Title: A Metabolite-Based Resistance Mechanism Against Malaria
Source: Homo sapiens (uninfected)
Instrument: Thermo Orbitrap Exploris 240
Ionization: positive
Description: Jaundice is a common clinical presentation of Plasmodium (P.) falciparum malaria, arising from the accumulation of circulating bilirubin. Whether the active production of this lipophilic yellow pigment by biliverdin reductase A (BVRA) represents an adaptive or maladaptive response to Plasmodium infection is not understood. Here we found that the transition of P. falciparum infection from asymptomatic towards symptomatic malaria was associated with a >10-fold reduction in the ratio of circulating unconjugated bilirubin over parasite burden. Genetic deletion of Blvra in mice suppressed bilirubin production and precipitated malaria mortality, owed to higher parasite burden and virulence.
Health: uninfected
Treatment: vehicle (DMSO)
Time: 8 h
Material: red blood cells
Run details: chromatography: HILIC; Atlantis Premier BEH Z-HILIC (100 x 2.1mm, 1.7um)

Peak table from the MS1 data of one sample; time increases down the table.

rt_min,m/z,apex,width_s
13.90,840.887,5.9e4,10
13.92,347.167,1.5e5,6
13.92,794.947,7.8e4,14
13.92,898.641,6.6e4,8
13.92,894.467,6.5e4,8
13.93,759.250,1.2e5,6
13.93,844.387,8.3e4,7
13.93,836.125,8.1e4,5
13.93,799.053,7.9e4,16
13.93,892.411,7.2e4,12
13.93,888.410,6.9e4,15
13.93,837.996,6.7e4,10
13.93,262.907,6.6e4,25
13.95,505.153,1.4e5,7
13.95,794.840,1.3e5,12
13.95,796.106,1.2e5,10
13.95,891.353,1.1e5,20
13.95,839.052,8.5e4,10
13.95,845.886,8.0e4,6
13.95,844.831,7.3e4,6
13.95,142.948,7.0e4,66
13.95,896.761,6.6e4,9
13.95,837.386,6.0e4,8
13.96,840.500,2.2e5,8
13.96,335.192,2.1e5,6
13.96,759.200,9.9e4,6
13.98,843.667,2.6e5,6
13.98,798.578,9.7e4,15
13.98,891.469,8.9e4,7
13.98,840.832,8.5e4,10
13.98,850.225,6.9e4,17
13.98,838.275,6.8e4,24
13.98,887.997,6.5e4,25
13.99,894.113,9.8e4,11
13.99,794.789,9.2e4,9
13.99,850.393,8.4e4,13
13.99,759.850,7.2e4,11
13.99,894.348,6.8e4,18
13.99,794.104,6.6e4,7
13.99,840.165,6.1e4,10
14.01,885.742,9.5e4,12
14.01,857.168,9.2e4,10
14.01,721.096,7.4e4,6
14.01,838.110,6.6e4,13
14.01,894.585,6.4e4,8
14.01,794.577,6.2e4,16
14.02,796.526,1.1e5,7
14.02,844.776,9.3e4,10
14.02,837.332,7.7e4,19
14.02,794.158,7.4e4,4
14.02,779.335,7.2e4,17
14.02,852.305,6.4e4,7
14.02,794.523,6.0e4,9
14.04,892.878,9.3e4,25
14.04,688.502,9.2e4,11
14.04,889.524,6.8e4,11
14.05,796.789,2.3e5,9
14.05,798.420,8.5e4,8
14.05,800.420,8.2e4,13
14.05,846.608,7.4e4,13
14.07,842.721,1.5e5,7
14.07,837.941,8.9e4,15
14.07,887.938,8.9e4,23
14.07,894.291,8.3e4,22
14.07,890.116,8.3e4,9
14.07,848.220,7.9e4,8
14.07,799.999,7.6e4,5
14.07,882.465,7.1e4,11
14.07,797.684,6.9e4,6
14.08,74.097,2.7e5,4
14.08,798.474,1.1e5,7
14.08,723.240,1.1e5,6
14.08,846.664,9.0e4,6
14.08,847.054,8.6e4,31
14.08,837.830,8.5e4,8
14.08,800.104,8.3e4,11
14.08,802.208,8.3e4,10
14.08,894.468,7.3e4,8
14.08,850.559,7.3e4,11
14.10,794.893,2.0e5,8
14.10,757.001,1.1e5,25
14.10,795.685,1.0e5,6
14.10,800.367,9.1e4,22
14.10,893.996,8.6e4,20
14.10,896.820,6.7e4,9
14.10,838.498,6.4e4,14
14.10,896.936,6.3e4,8
14.12,100.112,1.7e5,398
14.12,893.876,1.0e5,13
14.12,847.109,8.6e4,29
14.12,802.577,7.1e4,11
14.12,848.999,6.7e4,9
14.13,608.088,1.7e5,7
14.13,838.608,1.4e5,5
14.15,843.443,2.6e5,6
14.15,759.251,1.9e5,11
14.15,842.110,1.8e5,9
14.15,757.651,1.6e5,6
14.15,799.944,1.5e5,13
14.15,799.892,1.2e5,9
